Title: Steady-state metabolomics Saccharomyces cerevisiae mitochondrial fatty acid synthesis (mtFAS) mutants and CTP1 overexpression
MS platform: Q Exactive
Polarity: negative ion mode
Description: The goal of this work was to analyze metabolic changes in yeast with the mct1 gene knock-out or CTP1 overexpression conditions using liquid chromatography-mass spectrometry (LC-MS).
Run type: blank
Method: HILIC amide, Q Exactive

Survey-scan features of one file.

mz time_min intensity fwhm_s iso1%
226.085 5.52 1.6e6 8 -
268.095 5.52 1.3e6 6 -
194.047 5.52 1.1e6 7 -
82.041 5.52 5.0e6 8 -
226.073 5.52 2.5e6 7 -
251.105 5.52 2.4e6 8 -
279.111 5.52 1.7e6 6 -
241.120 5.52 1.6e6 1 -
262.084 5.52 1.5e6 2 -
305.126 5.52 1.5e6 3 -
254.116 5.52 1.4e6 1 -
290.116 5.52 1.3e6 1 -
228.100 5.52 1.2e6 6 -
173.058 5.52 1.1e6 7 -
135.971 5.54 1.1e6 2 -
283.264 5.54 1.8e6 8 -
82.030 5.55 5.0e6 2 -
170.047 5.56 6.5e6 2 -
146.055 5.56 4.8e6 9 -
216.052 5.56 1.7e6 1 -
221.058 5.56 1.5e6 1 -
147.040 5.56 1.4e6 2 -
92.029 5.56 1.3e6 4 -
118.045 5.56 1.3e6 1 -
210.042 5.56 1.1e6 2 -
108.021 5.58 7.0e6 1 -
82.030 5.58 5.8e6 1 -
124.015 5.58 2.8e6 1 -
133.016 5.58 2.1e6 1 -
114.010 5.58 2.0e6 2 -
156.032 5.58 1.9e6 3 -
103.018 5.58 1.7e6 3 -
128.026 5.58 1.4e6 2 -
91.013 5.58 1.3e6 3 -
126.031 5.58 1.2e6 3 -
107.013 5.58 1.1e6 2 -
106.046 5.58 2.8e6 4 -
106.036 5.58 2.2e6 3 -
106.035 5.58 1.2e6 2 -
82.030 5.59 4.1e6 2 -
255.233 5.60 2.0e6 8 -
117.021 5.61 5.3e6 1 -
145.016 5.61 1.9e6 1 -
106.030 5.61 1.1e6 7 -
110.073 5.63 1.1e6 4 -
146.047 5.64 2.8e6 3 -
198.042 5.64 2.4e6 3 -
197.047 5.64 1.4e6 2 -
134.895 5.65 1.2e6 2 -
106.005 5.65 1.6e6 5 -
106.045 5.66 5.7e6 4 -
144.044 5.66 3.5e6 3 -
172.071 5.66 3.1e6 3 -
135.040 5.66 1.6e6 4 -
103.018 5.66 1.4e6 5 -
168.032 5.66 1.3e6 2 -
145.039 5.66 1.3e6 3 -
106.049 5.66 1.1e6 2 -
159.031 5.66 6.9e6 3 -
182.047 5.66 6.2e6 3 -
170.047 5.66 5.8e6 3 -
108.021 5.66 5.5e6 6 -
106.038 5.66 5.1e6 2 -
200.058 5.66 4.8e6 3 -
158.036 5.66 4.4e6 3 -
135.031 5.66 4.2e6 3 -
104.026 5.66 3.7e6 8 -
132.021 5.66 3.4e6 2 -
212.058 5.66 2.7e6 3 -
106.046 5.66 2.5e6 3 -
186.042 5.66 2.4e6 3 -
119.037 5.66 2.3e6 2 -
160.071 5.66 2.3e6 9 -
197.058 5.66 2.1e6 5 -
174.042 5.66 2.1e6 3 -
208.063 5.66 2.0e6 2 -
145.016 5.66 2.0e6 2 -
133.016 5.66 1.9e6 4 -
120.061 5.66 1.8e6 8 -
156.032 5.66 1.7e6 5 -
238.073 5.66 1.5e6 2 -
145.060 5.66 1.5e6 8 -
174.031 5.66 1.5e6 3 -
215.069 5.66 1.5e6 3 -
209.058 5.66 1.4e6 4 -
108.034 5.66 1.3e6 3 -
175.026 5.66 1.3e6 5 -
101.000 5.66 1.3e6 5 -
94.005 5.66 1.3e6 5 -
183.031 5.66 1.2e6 5 -
280.095 5.66 1.2e6 3 -
148.015 5.66 1.1e6 5 -
185.058 5.66 1.1e6 3 -
194.047 5.66 1.1e6 4 -
117.029 5.66 1.1e6 2 -
82.041 5.67 5.7e6 4 -
199.074 5.67 3.4e6 6 -
81.046 5.67 3.3e6 7 -
94.041 5.67 2.0e6 9 -
239.069 5.67 2.0e6 3 -
235.074 5.67 1.7e6 3 -
187.082 5.67 1.6e6 6 -
291.111 5.67 1.6e6 1 -
254.116 5.67 1.5e6 1 -
224.058 5.67 1.3e6 3 -
242.068 5.67 1.2e6 6 -
122.040 5.67 1.3e6 4 -
255.233 5.68 1.9e6 4 -
82.030 5.68 6.6e6 2 -
199.082 5.69 1.6e6 10 -
173.058 5.69 1.1e6 5 -
97.005 5.69 2.6e6 2 -
214.073 5.70 6.8e6 2 -
223.074 5.70 6.0e6 2 -
188.058 5.70 5.6e6 2 -
216.089 5.70 5.5e6 5 14
228.089 5.70 4.9e6 8 -
224.094 5.70 4.4e6 5 -
199.063 5.70 4.4e6 7 -
185.047 5.70 4.2e6 2 -
229.084 5.70 3.9e6 2 -
243.100 5.70 3.7e6 2 -
251.105 5.70 3.6e6 2 -
222.078 5.70 3.4e6 2 -
255.100 5.70 3.3e6 5 -
253.084 5.70 2.9e6 2 -
191.094 5.70 2.9e6 11 -
213.078 5.70 2.8e6 4 -
278.116 5.70 2.8e6 4 -
129.046 5.70 2.6e6 8 -
240.089 5.70 2.5e6 2 -
267.100 5.70 2.3e6 2 -
282.111 5.70 2.2e6 2 -
240.100 5.70 2.1e6 2 -
244.084 5.70 2.1e6 6 -
176.094 5.70 2.0e6 5 -
226.110 5.70 1.9e6 5 -
263.105 5.70 1.8e6 2 -
149.036 5.70 1.8e6 8 -
293.127 5.70 1.7e6 3 -
305.127 5.70 1.7e6 2 -
269.115 5.70 1.7e6 8 -
226.085 5.70 1.7e6 6 -
303.111 5.70 1.7e6 2 -
262.084 5.70 1.7e6 4 -
226.093 5.70 1.6e6 2 -
294.111 5.70 1.6e6 1 -
254.105 5.70 1.6e6 1 -
209.083 5.70 1.6e6 5 -
280.131 5.70 1.5e6 2 -
317.126 5.70 1.4e6 2 -
186.086 5.70 1.4e6 8 -
285.110 5.70 1.3e6 3 -
122.073 5.70 1.3e6 16 -
290.116 5.70 1.3e6 2 -
136.056 5.70 1.2e6 5 -
164.058 5.70 1.2e6 2 -
240.108 5.70 1.2e6 2 -
292.131 5.70 1.2e6 6 -
236.069 5.70 1.1e6 3 -
245.079 5.70 1.1e6 2 -
308.126 5.70 1.1e6 4 -
95.025 5.71 6.6e6 8 -
96.057 5.71 6.1e6 18 -
82.041 5.71 6.1e6 5 -
110.036 5.71 4.7e6 10 -
106.038 5.71 4.5e6 2 -
134.073 5.71 3.9e6 16 -
81.046 5.71 3.8e6 3 -
131.041 5.71 3.7e6 3 -
132.061 5.71 2.8e6 6 -
84.028 5.71 1.8e6 6 -
134.040 5.71 1.5e6 8 -
148.071 5.71 1.5e6 8 -
133.056 5.71 1.4e6 7 -
110.025 5.71 1.4e6 8 -
149.055 5.71 1.3e6 5 -
154.062 5.71 1.2e6 5 -
281.248 5.72 1.2e6 4 -
123.068 5.74 1.6e6 6 -
218.105 5.74 1.8e6 9 -
93.046 5.74 1.6e6 8 -
160.088 5.74 1.1e6 3 -
142.041 5.75 6.8e6 9 11
205.073 5.75 5.6e6 9 -
195.068 5.75 3.6e6 5 -
106.045 5.75 3.5e6 1 -
203.094 5.75 2.9e6 16 -
121.060 5.75 2.4e6 10 -
145.016 5.75 2.2e6 2 -
154.041 5.75 2.1e6 2 -
190.062 5.75 2.1e6 16 -
119.049 5.75 2.1e6 1 -
171.031 5.75 2.0e6 2 -
129.033 5.75 2.0e6 3 -
131.062 5.75 1.9e6 13 -
114.010 5.75 1.4e6 2 -
185.066 5.75 1.3e6 2 -
217.084 5.75 1.1e6 8 -
183.031 5.75 1.1e6 2 -
120.021 5.75 6.9e6 1 -
82.030 5.75 5.9e6 2 -
115.030 5.75 5.5e6 9 -
141.021 5.75 4.2e6 2 -
117.021 5.75 4.1e6 2 -
160.063 5.75 3.1e6 5 -
144.020 5.75 2.9e6 2 -
79.030 5.75 2.8e6 9 -
118.005 5.75 2.5e6 1 -
124.015 5.75 2.3e6 1 -
102.010 5.75 2.3e6 1 -
77.014 5.75 2.0e6 2 -
103.018 5.75 1.8e6 1 -
130.029 5.75 1.5e6 2 -
185.071 5.75 1.3e6 3 -
121.056 5.75 1.3e6 2 -
128.026 5.75 1.2e6 1 -
106.049 5.75 1.2e6 4 -
90.013 5.75 1.2e6 2 -
106.005 5.75 1.1e6 2 -
137.072 5.75 1.1e6 19 -
283.264 5.76 1.5e6 3 29
82.030 5.79 6.0e6 1 -
186.042 5.79 1.7e6 4 -
114.010 5.79 1.7e6 4 -
253.120 5.79 1.8e6 16 -
242.105 5.79 1.7e6 14 -
265.120 5.79 1.2e6 10 -
201.078 5.79 4.9e6 11 -
174.067 5.79 4.6e6 17 -
181.052 5.79 3.9e6 10 -
172.052 5.79 3.6e6 11 -
176.083 5.79 2.9e6 8 -
164.083 5.79 2.7e6 11 -
147.057 5.79 2.1e6 3 -
215.105 5.79 2.1e6 3 -
217.073 5.79 2.0e6 12 -
257.115 5.79 2.0e6 3 -
236.094 5.79 1.9e6 5 -
232.084 5.79 1.8e6 10 -
149.083 5.79 1.5e6 12 -
215.057 5.79 1.5e6 3 -
193.073 5.79 1.4e6 10 -
229.073 5.79 1.4e6 4 -
199.099 5.79 1.4e6 21 -
290.116 5.79 1.4e6 3 -
242.068 5.79 1.4e6 2 -
188.083 5.79 1.3e6 5 -
211.082 5.79 1.2e6 5 -
296.126 5.79 1.1e6 3 -
221.058 5.79 1.1e6 5 -
256.095 5.79 1.1e6 2 -
281.115 5.79 1.1e6 6 -
135.057 5.80 4.0e6 11 -
81.046 5.80 3.7e6 5 -
117.046 5.80 2.6e6 13 -
91.033 5.80 2.5e6 2 -
151.051 5.80 1.9e6 13 -
103.031 5.80 1.4e6 2 -
187.099 5.80 1.4e6 10 -
127.052 5.80 1.1e6 2 -
147.031 5.80 5.2e6 2 -
141.021 5.80 4.6e6 3 -
117.021 5.80 4.0e6 2 -
108.021 5.80 3.3e6 2 -
132.021 5.80 3.3e6 7 -
197.083 5.80 3.2e6 20 -
118.005 5.80 2.9e6 1 -
121.028 5.80 2.7e6 2 -
144.020 5.80 2.6e6 10 -
129.033 5.80 2.3e6 2 -
102.010 5.80 2.2e6 2 -
167.036 5.80 1.8e6 2 -
124.015 5.80 1.8e6 11 -
145.016 5.80 1.7e6 4 -
97.005 5.80 1.4e6 2 -
133.016 5.80 1.3e6 5 -
184.071 5.80 1.2e6 3 -
168.057 5.80 1.1e6 3 -
140.026 5.81 1.4e6 4 -
130.029 5.82 1.3e6 2 -
106.045 5.83 2.7e6 2 -
82.030 5.84 6.6e6 2 -
110.036 5.84 4.2e6 2 -
107.038 5.84 3.2e6 4 -
133.060 5.84 2.8e6 4 -
170.072 5.84 2.7e6 8 -
79.030 5.84 2.6e6 3 -
94.030 5.84 1.7e6 10 -
106.046 5.84 1.4e6 3 -
128.026 5.84 1.3e6 2 -
143.049 5.84 1.1e6 4 -
178.062 5.84 2.4e6 22 -
124.056 5.85 1.2e6 3 -
82.030 5.87 6.6e6 1 -
97.041 5.87 3.1e6 8 -
219.089 5.87 1.6e6 19 -
204.078 5.87 1.1e6 9 -
81.046 5.88 3.5e6 3 -
215.094 5.88 1.9e6 8 -
103.018 5.88 1.7e6 2 -
186.067 5.88 1.6e6 10 -
211.063 5.88 1.2e6 11 -
227.094 5.89 1.1e6 9 -
82.030 5.90 5.5e6 3 -
139.052 5.90 1.8e6 11 -
180.078 5.90 1.5e6 9 -
192.078 5.90 1.2e6 8 -
120.061 5.90 1.1e6 5 -
81.046 5.91 4.2e6 1 -
81.046 5.92 3.2e6 2 -
101.000 5.94 1.2e6 3 -
82.030 5.97 4.9e6 1 -
139.052 5.97 1.9e6 2 -
98.025 5.98 2.3e6 3 -
96.057 5.98 2.2e6 2 -
159.068 6.00 6.9e6 1 8
121.052 6.00 6.8e6 1 -
144.057 6.00 6.6e6 1 -
105.046 6.00 6.5e6 2 -
118.041 6.00 6.5e6 1 -
90.010 6.00 6.5e6 1 -
116.026 6.00 5.9e6 1 -
89.015 6.00 5.1e6 1 -
163.063 6.00 4.9e6 1 -
156.057 6.00 4.7e6 1 -
133.041 6.00 4.6e6 1 -
146.073 6.00 4.5e6 1 -
147.068 6.00 4.5e6 1 -
160.052 6.00 4.3e6 1 -
183.068 6.00 4.3e6 1 -
187.063 6.00 4.1e6 1 -
115.030 6.00 3.8e6 1 -
186.079 6.00 3.7e6 1 -
142.041 6.00 3.6e6 1 -
198.079 6.00 3.5e6 1 -
173.047 6.00 3.5e6 1 -
173.083 6.00 3.4e6 1 -
172.063 6.00 3.3e6 1 -
185.083 6.00 3.3e6 1 -
189.078 6.00 3.3e6 1 -
210.078 6.00 3.1e6 1 -
155.037 6.00 2.8e6 1 -
169.052 6.00 2.7e6 1 -
201.078 6.00 2.7e6 1 -
177.078 6.00 2.6e6 1 -
196.063 6.00 2.6e6 1 -
174.067 6.00 2.6e6 1 -
202.073 6.00 2.5e6 1 -
214.073 6.00 2.4e6 1 -
212.094 6.00 2.4e6 1 -
184.063 6.00 2.3e6 1 -
158.072 6.00 2.3e6 1 -
143.036 6.00 2.2e6 1 -
200.094 6.00 2.2e6 1 -
216.089 6.00 2.2e6 1 -
228.089 6.00 2.1e6 1 -
158.036 6.00 2.1e6 1 -
225.089 6.00 2.0e6 1 -
161.083 6.00 2.0e6 1 -
199.063 6.00 2.0e6 1 -
237.089 6.00 1.9e6 1 -
119.062 6.00 1.8e6 1 -
172.052 6.00 1.8e6 1 -
213.089 6.00 1.8e6 1 -
182.047 6.00 1.7e6 1 -
82.030 6.00 1.7e6 1 -
197.083 6.00 1.6e6 1 -
181.052 6.00 1.6e6 1 -
141.021 6.00 1.5e6 1 -
147.057 6.00 1.5e6 1 -
185.047 6.00 1.4e6 1 -
224.094 6.00 1.4e6 1 -
200.058 6.00 1.4e6 1 -
170.072 6.00 1.4e6 1 -
117.046 6.00 1.4e6 1 -
203.094 6.00 1.3e6 1 -
195.068 6.00 1.3e6 1 -
170.047 6.00 1.3e6 1 -
226.073 6.00 1.3e6 1 -
230.105 6.00 1.3e6 1 -
241.084 6.00 1.2e6 1 -
223.074 6.00 1.2e6 1 -
211.074 6.00 1.2e6 1 -
255.100 6.00 1.2e6 1 -
129.046 6.00 1.2e6 1 -
186.067 6.00 1.2e6 1 -
191.094 6.00 1.1e6 1 -
176.083 6.00 1.1e6 1 -
239.105 6.00 1.1e6 1 -
240.089 6.00 1.1e6 1 -
215.094 6.00 1.1e6 1 -
222.078 6.00 1.1e6 1 -
144.044 6.00 1.1e6 1 -
129.034 6.00 1.1e6 1 -
213.078 6.01 1.2e6 1 -
101.000 6.01 1.2e6 1 -
85.005 6.01 2.6e6 2 -
83.025 6.07 5.7e6 1 4
91.030 6.07 5.3e6 1 6
